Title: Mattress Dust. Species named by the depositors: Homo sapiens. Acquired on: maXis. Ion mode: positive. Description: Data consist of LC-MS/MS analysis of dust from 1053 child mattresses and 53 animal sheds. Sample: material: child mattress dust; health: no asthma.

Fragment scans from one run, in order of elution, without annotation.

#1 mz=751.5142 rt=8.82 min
peak_mz & RA \\
751.514 & 100 \\

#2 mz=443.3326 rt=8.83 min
peak_mz & RA \\
309.279 & 22 \\
310.282 & 7 \\
311.291 & 12 \\
443.331 & 100 \\

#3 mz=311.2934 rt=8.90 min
peak_mz & RA \\
296.331 & 100 \\
311.293 & 61 \\

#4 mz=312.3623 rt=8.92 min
peak_mz & RA \\
296.331 & 3 \\
312.362 & 100 \\

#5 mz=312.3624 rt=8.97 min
peak_mz & RA \\
296.333 & 3 \\
312.362 & 100 \\

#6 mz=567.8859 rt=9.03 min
peak_mz & RA \\
133.086 & 95 \\
144.078 & 64 \\
166.087 & 56 \\
177.111 & 100 \\
188.104 & 39 \\
215.126 & 50 \\
289.163 & 32 \\
309.280 & 66 \\
333.186 & 82 \\
377.219 & 38 \\

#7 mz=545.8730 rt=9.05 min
peak_mz & RA \\
102.069 & 32 \\
133.086 & 100 \\
144.075 & 39 \\
166.089 & 42 \\
177.113 & 37 \\
188.102 & 25 \\
221.140 & 25 \\
289.159 & 31 \\
333.188 & 33 \\
377.216 & 25 \\
399.275 & 22 \\
419.223 & 25 \\
463.257 & 24 \\
525.288 & 22 \\

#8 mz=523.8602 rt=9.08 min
peak_mz & RA \\
133.087 & 73 \\
144.078 & 62 \\
166.095 & 56 \\
177.114 & 100 \\
188.101 & 27 \\
199.131 & 63 \\
210.116 & 24 \\
255.230 & 29 \\
283.262 & 54 \\
289.164 & 59 \\
305.162 & 33 \\
375.203 & 26 \\
421.238 & 29 \\

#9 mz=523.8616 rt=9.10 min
peak_mz & RA \\
133.086 & 62 \\
144.076 & 23 \\
177.113 & 50 \\
199.134 & 22 \\
255.235 & 23 \\
283.264 & 100 \\
289.159 & 30 \\
333.182 & 27 \\
377.216 & 28 \\
457.320 & 22 \\

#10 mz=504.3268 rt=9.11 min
peak_mz & RA \\
133.088 & 8 \\
144.077 & 7 \\
166.092 & 5 \\
177.115 & 7 \\
178.111 & 3 \\
221.140 & 3 \\
289.162 & 3 \\
333.190 & 4 \\
377.216 & 8 \\
419.230 & 4 \\
421.234 & 3 \\
427.299 & 5 \\
435.216 & 3 \\
502.317 & 4 \\
504.327 & 100 \\

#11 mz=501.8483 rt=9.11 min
peak_mz & RA \\
133.086 & 53 \\
144.079 & 34 \\
166.091 & 34 \\
177.112 & 100 \\
188.106 & 23 \\
221.137 & 23 \\
289.160 & 20 \\
309.277 & 22 \\
333.186 & 39 \\
375.192 & 21 \\
377.209 & 35 \\
378.212 & 23 \\
385.250 & 23 \\
399.270 & 22 \\
463.252 & 22 \\

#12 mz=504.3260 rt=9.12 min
peak_mz & RA \\
133.089 & 11 \\
144.077 & 8 \\
177.113 & 4 \\
289.162 & 8 \\
333.186 & 6 \\
377.215 & 7 \\
481.256 & 4 \\
501.326 & 4 \\
504.325 & 100 \\

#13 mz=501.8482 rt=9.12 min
peak_mz & RA \\
133.089 & 100 \\
144.078 & 49 \\
166.093 & 58 \\
177.113 & 40 \\
221.140 & 43 \\
289.165 & 34 \\
309.281 & 37 \\
333.186 & 98 \\
377.216 & 44 \\
429.282 & 38 \\
471.320 & 26 \\
481.266 & 33 \\

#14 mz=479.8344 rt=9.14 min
peak_mz & RA \\
133.087 & 88 \\
144.079 & 100 \\
166.090 & 23 \\
177.113 & 69 \\
188.103 & 18 \\
221.142 & 22 \\
333.189 & 34 \\
377.216 & 37 \\
399.270 & 20 \\
413.293 & 19 \\
427.310 & 25 \\
437.237 & 25 \\

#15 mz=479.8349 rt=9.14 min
peak_mz & RA \\
133.087 & 100 \\
144.077 & 32 \\
166.091 & 47 \\
177.110 & 79 \\
188.104 & 17 \\
289.163 & 22 \\
333.190 & 49 \\
375.197 & 24 \\
377.211 & 41 \\
419.223 & 23 \\
421.240 & 18 \\
429.281 & 25 \\

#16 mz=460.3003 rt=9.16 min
peak_mz & RA \\
144.077 & 8 \\
177.113 & 6 \\
333.184 & 8 \\
437.240 & 6 \\
457.288 & 7 \\
457.800 & 7 \\
458.290 & 5 \\
460.301 & 100 \\

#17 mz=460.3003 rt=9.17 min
peak_mz & RA \\
144.075 & 5 \\
177.114 & 9 \\
289.167 & 5 \\
460.300 & 100 \\

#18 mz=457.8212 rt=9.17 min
peak_mz & RA \\
133.087 & 100 \\
144.076 & 57 \\
177.112 & 48 \\
221.143 & 27 \\
289.166 & 39 \\
309.279 & 64 \\
333.187 & 46 \\
337.311 & 38 \\
377.217 & 65 \\
437.231 & 29 \\

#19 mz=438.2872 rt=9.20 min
peak_mz & RA \\
133.088 & 14 \\
333.181 & 15 \\
438.286 & 100 \\

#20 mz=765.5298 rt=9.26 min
peak_mz & RA \\
765.531 & 100 \\

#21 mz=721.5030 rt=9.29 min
peak_mz & RA \\
283.256 & 1 \\
721.503 & 100 \\

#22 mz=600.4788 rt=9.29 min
peak_mz & RA \\
215.128 & 79 \\
216.133 & 18 \\
309.280 & 4 \\
311.294 & 100 \\
312.297 & 20 \\
313.298 & 4 \\
600.479 & 28 \\

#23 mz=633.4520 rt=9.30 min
peak_mz & RA \\
633.451 & 100 \\

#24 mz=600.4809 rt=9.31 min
peak_mz & RA \\
171.103 & 6 \\
215.128 & 91 \\
216.131 & 9 \\
311.293 & 100 \\
312.297 & 23 \\
313.300 & 7 \\
600.479 & 38 \\

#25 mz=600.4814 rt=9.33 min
peak_mz & RA \\
171.096 & 4 \\
215.128 & 56 \\
216.132 & 11 \\
310.282 & 3 \\
311.295 & 100 \\
312.298 & 20 \\
600.478 & 29 \\

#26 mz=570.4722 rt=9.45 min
peak_mz & RA \\
125.098 & 2 \\
171.102 & 2 \\
214.148 & 2 \\
215.129 & 97 \\
216.132 & 16 \\
311.294 & 100 \\
312.298 & 26 \\
313.303 & 4 \\
368.352 & 4 \\
570.472 & 41 \\

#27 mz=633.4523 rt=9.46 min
peak_mz & RA \\
632.058 & 7 \\
632.384 & 5 \\
633.453 & 100 \\

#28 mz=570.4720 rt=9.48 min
peak_mz & RA \\
125.097 & 2 \\
215.129 & 88 \\
216.132 & 10 \\
217.134 & 2 \\
311.295 & 100 \\
312.298 & 23 \\
313.299 & 7 \\
356.344 & 2 \\
570.473 & 31 \\

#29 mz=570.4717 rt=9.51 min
peak_mz & RA \\
125.096 & 2 \\
215.129 & 98 \\
216.132 & 13 \\
311.294 & 100 \\
312.298 & 25 \\
313.304 & 3 \\
570.470 & 30 \\

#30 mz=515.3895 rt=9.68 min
peak_mz & RA \\
515.388 & 100 \\

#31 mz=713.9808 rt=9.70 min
peak_mz & RA \\
133.088 & 100 \\
144.076 & 92 \\
166.091 & 59 \\
188.104 & 93 \\
210.121 & 74 \\
309.191 & 53 \\
377.211 & 64 \\
421.246 & 46 \\
515.353 & 64 \\

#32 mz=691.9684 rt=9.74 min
peak_mz & RA \\
124.079 & 42 \\
133.086 & 100 \\
144.077 & 86 \\
146.100 & 34 \\
166.092 & 52 \\
177.113 & 47 \\
254.134 & 34 \\
333.190 & 48 \\
377.211 & 35 \\
465.263 & 36 \\

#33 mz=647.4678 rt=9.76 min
peak_mz & RA \\
177.109 & 2 \\
647.469 & 100 \\

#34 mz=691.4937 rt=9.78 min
peak_mz & RA \\
691.493 & 100 \\

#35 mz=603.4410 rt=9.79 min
peak_mz & RA \\
603.441 & 100 \\

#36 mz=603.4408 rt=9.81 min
peak_mz & RA \\
133.089 & 1 \\
603.440 & 100 \\

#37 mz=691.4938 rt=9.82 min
peak_mz & RA \\
691.494 & 100 \\

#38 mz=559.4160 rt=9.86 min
peak_mz & RA \\
557.357 & 2 \\
559.417 & 100 \\

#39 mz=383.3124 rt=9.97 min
peak_mz & RA \\
338.380 & 5 \\
350.376 & 5 \\
368.386 & 12 \\
383.312 & 100 \\

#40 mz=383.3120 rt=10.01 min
peak_mz & RA \\
338.374 & 10 \\
368.389 & 19 \\
383.312 & 100 \\

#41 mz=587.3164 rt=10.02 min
peak_mz & RA \\
311.298 & 6 \\
507.367 & 5 \\
587.316 & 100 \\

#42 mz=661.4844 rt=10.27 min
peak_mz & RA \\
661.484 & 100 \\

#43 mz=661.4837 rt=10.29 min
peak_mz & RA \\
661.483 & 100 \\

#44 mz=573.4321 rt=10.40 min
peak_mz & RA \\
573.431 & 100 \\

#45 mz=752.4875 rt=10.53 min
peak_mz & RA \\
133.087 & 6 \\
144.078 & 6 \\
166.092 & 9 \\
177.115 & 7 \\
188.100 & 7 \\
333.185 & 6 \\
377.213 & 4 \\
513.374 & 4 \\
701.383 & 5 \\
745.431 & 4 \\
752.487 & 100 \\

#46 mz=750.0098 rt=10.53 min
peak_mz & RA \\
133.087 & 67 \\
144.078 & 100 \\
166.089 & 61 \\
177.113 & 84 \\
188.101 & 33 \\
210.117 & 66 \\
221.139 & 46 \\
232.126 & 34 \\
377.212 & 44 \\
419.227 & 31 \\

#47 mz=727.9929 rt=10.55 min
peak_mz & RA \\
133.086 & 86 \\
144.078 & 76 \\
166.087 & 28 \\
175.096 & 37 \\
177.113 & 100 \\
188.105 & 29 \\
210.119 & 42 \\
221.140 & 52 \\
377.211 & 39 \\

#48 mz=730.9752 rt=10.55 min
peak_mz & RA \\
133.086 & 7 \\
144.078 & 12 \\
166.089 & 7 \\
177.114 & 7 \\
188.102 & 6 \\
221.137 & 5 \\
232.129 & 6 \\
289.163 & 4 \\
333.191 & 4 \\
377.208 & 6 \\
421.240 & 4 \\
701.385 & 5 \\
730.974 & 100 \\

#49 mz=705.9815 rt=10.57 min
peak_mz & RA \\
117.096 & 16 \\
133.086 & 100 \\
144.077 & 35 \\
166.089 & 52 \\
177.111 & 60 \\
188.103 & 37 \\
221.137 & 27 \\
254.145 & 17 \\
333.188 & 16 \\
377.216 & 27 \\
421.236 & 36 \\
471.332 & 19 \\
701.398 & 17 \\
702.388 & 15 \\

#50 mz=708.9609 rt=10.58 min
peak_mz & RA \\
133.086 & 13 \\
144.077 & 6 \\
166.086 & 8 \\
177.111 & 9 \\
188.102 & 3 \\
221.136 & 4 \\
557.412 & 3 \\
708.960 & 100 \\

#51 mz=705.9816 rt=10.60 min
peak_mz & RA \\
117.094 & 31 \\
133.086 & 80 \\
144.077 & 65 \\
166.090 & 72 \\
177.111 & 100 \\
188.101 & 52 \\
210.122 & 33 \\
221.139 & 47 \\
232.134 & 50 \\
377.223 & 39 \\
419.225 & 31 \\
701.401 & 33 \\

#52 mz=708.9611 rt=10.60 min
peak_mz & RA \\
133.086 & 7 \\
144.075 & 6 \\
177.112 & 5 \\
188.105 & 5 \\
377.207 & 4 \\
708.961 & 100 \\

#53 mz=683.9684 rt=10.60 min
peak_mz & RA \\
117.092 & 20 \\
133.087 & 91 \\
144.078 & 70 \\
166.089 & 58 \\
177.113 & 100 \\
188.101 & 64 \\
210.118 & 36 \\
221.138 & 27 \\
333.186 & 20 \\
377.208 & 31 \\
419.225 & 28 \\
421.243 & 36 \\

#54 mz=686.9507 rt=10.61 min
peak_mz & RA \\
133.084 & 9 \\
144.076 & 6 \\
166.091 & 6 \\
177.114 & 7 \\
188.104 & 3 \\
210.116 & 4 \\
221.136 & 4 \\
377.217 & 6 \\
378.223 & 3 \\
421.240 & 4 \\
529.383 & 3 \\
686.948 & 100 \\

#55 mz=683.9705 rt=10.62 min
peak_mz & RA \\
117.093 & 37 \\
133.086 & 100 \\
144.077 & 94 \\
166.091 & 51 \\
177.113 & 65 \\
188.103 & 20 \\
210.115 & 24 \\
221.137 & 35 \\
232.126 & 33 \\
265.163 & 20 \\
333.188 & 30 \\
377.213 & 71 \\

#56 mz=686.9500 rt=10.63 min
peak_mz & RA \\
133.087 & 8 \\
144.076 & 6 \\
166.091 & 11 \\
177.112 & 5 \\
188.100 & 5 \\
210.117 & 4 \\
333.193 & 4 \\
375.196 & 4 \\
377.212 & 6 \\
378.223 & 4 \\
657.370 & 4 \\
686.949 & 100 \\

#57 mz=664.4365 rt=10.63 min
peak_mz & RA \\
133.087 & 9 \\
144.077 & 10 \\
166.089 & 12 \\
177.112 & 4 \\
188.101 & 3 \\
232.134 & 3 \\
333.191 & 4 \\
377.214 & 5 \\
664.433 & 100 \\

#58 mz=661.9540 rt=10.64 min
peak_mz & RA \\
102.068 & 17 \\
117.091 & 15 \\
124.080 & 19 \\
133.087 & 76 \\
135.100 & 23 \\
144.077 & 59 \\
155.102 & 15 \\
166.093 & 47 \\
177.111 & 100 \\
188.105 & 24 \\
210.115 & 28 \\
221.140 & 35 \\
333.186 & 25 \\
377.210 & 33 \\
421.239 & 27 \\
457.316 & 15 \\
471.327 & 18 \\
657.362 & 15 \\

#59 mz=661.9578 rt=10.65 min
peak_mz & RA \\
102.070 & 22 \\
122.063 & 24 \\
133.085 & 89 \\
144.076 & 79 \\
166.089 & 60 \\
177.113 & 100 \\
178.117 & 18 \\
188.106 & 47 \\
221.136 & 47 \\
333.187 & 44 \\
375.195 & 25 \\
377.213 & 40 \\
421.242 & 52 \\
657.358 & 18 \\
659.479 & 19 \\

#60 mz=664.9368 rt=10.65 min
peak_mz & RA \\
133.088 & 4 \\
144.080 & 6 \\
177.112 & 8 \\
188.103 & 3 \\
210.111 & 3 \\
265.160 & 3 \\
333.187 & 4 \\
377.225 & 3 \\
421.244 & 4 \\
481.257 & 3 \\
664.936 & 100 \\

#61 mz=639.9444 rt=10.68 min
peak_mz & RA \\
133.087 & 100 \\
134.092 & 30 \\
144.078 & 43 \\
155.095 & 20 \\
166.091 & 67 \\
177.113 & 70 \\
178.114 & 19 \\
188.103 & 41 \\
221.139 & 55 \\
333.190 & 21 \\
377.213 & 36 \\
419.229 & 20 \\
421.241 & 38 \\
455.333 & 22 \\
465.264 & 19 \\
485.340 & 20 \\
499.357 & 20 \\
513.368 & 26 \\

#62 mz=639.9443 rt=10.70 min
peak_mz & RA \\
117.091 & 25 \\
133.087 & 100 \\
144.076 & 40 \\
166.091 & 39 \\
177.113 & 72 \\
188.101 & 24 \\
289.169 & 16 \\
333.192 & 36 \\
421.239 & 27 \\
469.350 & 17 \\
471.334 & 24 \\
513.365 & 18 \\
595.326 & 18 \\
613.342 & 22 \\

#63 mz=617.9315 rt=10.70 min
peak_mz & RA \\
124.079 & 19 \\
133.087 & 100 \\
144.077 & 85 \\
166.088 & 45 \\
177.112 & 97 \\
188.102 & 25 \\
210.119 & 31 \\
221.140 & 42 \\
333.191 & 22 \\
377.216 & 43 \\
421.240 & 25 \\
615.437 & 47 \\

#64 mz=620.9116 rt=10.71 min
peak_mz & RA \\
133.085 & 7 \\
144.078 & 3 \\
166.091 & 4 \\
177.113 & 5 \\
188.106 & 4 \\
221.141 & 3 \\
375.195 & 3 \\
377.211 & 3 \\
421.239 & 3 \\
513.367 & 3 \\
620.909 & 100 \\

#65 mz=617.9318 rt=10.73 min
peak_mz & RA \\
111.118 & 26 \\
133.086 & 85 \\
144.077 & 59 \\
166.091 & 46 \\
177.115 & 100 \\
188.102 & 35 \\
210.115 & 40 \\
221.137 & 44 \\
232.129 & 25 \\
265.165 & 15 \\
333.191 & 46 \\
377.214 & 44 \\
421.241 & 31 \\
465.264 & 16 \\
499.350 & 19 \\
569.310 & 15 \\
614.345 & 16 \\
615.438 & 23 \\

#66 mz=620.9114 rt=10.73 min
peak_mz & RA \\
133.087 & 10 \\
144.075 & 5 \\
166.093 & 12 \\
177.113 & 7 \\
210.116 & 4 \\
333.191 & 7 \\
377.214 & 6 \\
485.334 & 4 \\
613.343 & 5 \\
620.911 & 100 \\

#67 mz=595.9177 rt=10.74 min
peak_mz & RA \\
133.087 & 75 \\
134.090 & 21 \\
144.079 & 61 \\
166.092 & 43 \\
177.113 & 100 \\
178.116 & 43 \\
188.103 & 34 \\
221.140 & 40 \\
333.199 & 25 \\
377.215 & 47 \\
378.217 & 27 \\
421.244 & 47 \\
463.252 & 23 \\
469.376 & 24 \\
525.290 & 47 \\
571.402 & 27 \\

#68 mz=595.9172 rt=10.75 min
peak_mz & RA \\
133.087 & 100 \\
144.078 & 100 \\
166.090 & 50 \\
177.113 & 35 \\
178.115 & 14 \\
188.105 & 26 \\
221.135 & 14 \\
333.188 & 34 \\
377.214 & 31 \\
419.213 & 17 \\
421.241 & 16 \\
463.248 & 13 \\
525.278 & 14 \\
569.307 & 23 \\

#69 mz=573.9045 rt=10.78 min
peak_mz & RA \\
102.070 & 43 \\
133.086 & 100 \\
144.077 & 93 \\
166.089 & 26 \\
177.116 & 62 \\
199.090 & 21 \\
221.142 & 28 \\
289.159 & 25 \\
333.189 & 29 \\
334.194 & 26 \\
375.198 & 23 \\
377.214 & 25 \\
419.229 & 32 \\
421.238 & 28 \\
427.294 & 26 \\
465.276 & 24 \\
569.313 & 24 \\
571.416 & 21 \\

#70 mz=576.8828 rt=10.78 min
peak_mz & RA \\
133.086 & 8 \\
144.077 & 14 \\
166.087 & 11 \\
177.112 & 10 \\
333.190 & 7 \\
576.882 & 100 \\

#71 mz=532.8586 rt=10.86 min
peak_mz & RA \\
133.088 & 12 \\
144.076 & 11 \\
166.093 & 9 \\
177.110 & 8 \\
283.178 & 7 \\
377.221 & 12 \\
481.257 & 7 \\
525.285 & 11 \\
526.283 & 8 \\
532.857 & 100 \\

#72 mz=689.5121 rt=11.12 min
peak_mz & RA \\
689.515 & 100 \\

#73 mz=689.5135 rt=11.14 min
peak_mz & RA \\
134.088 & 2 \\
689.514 & 100 \\
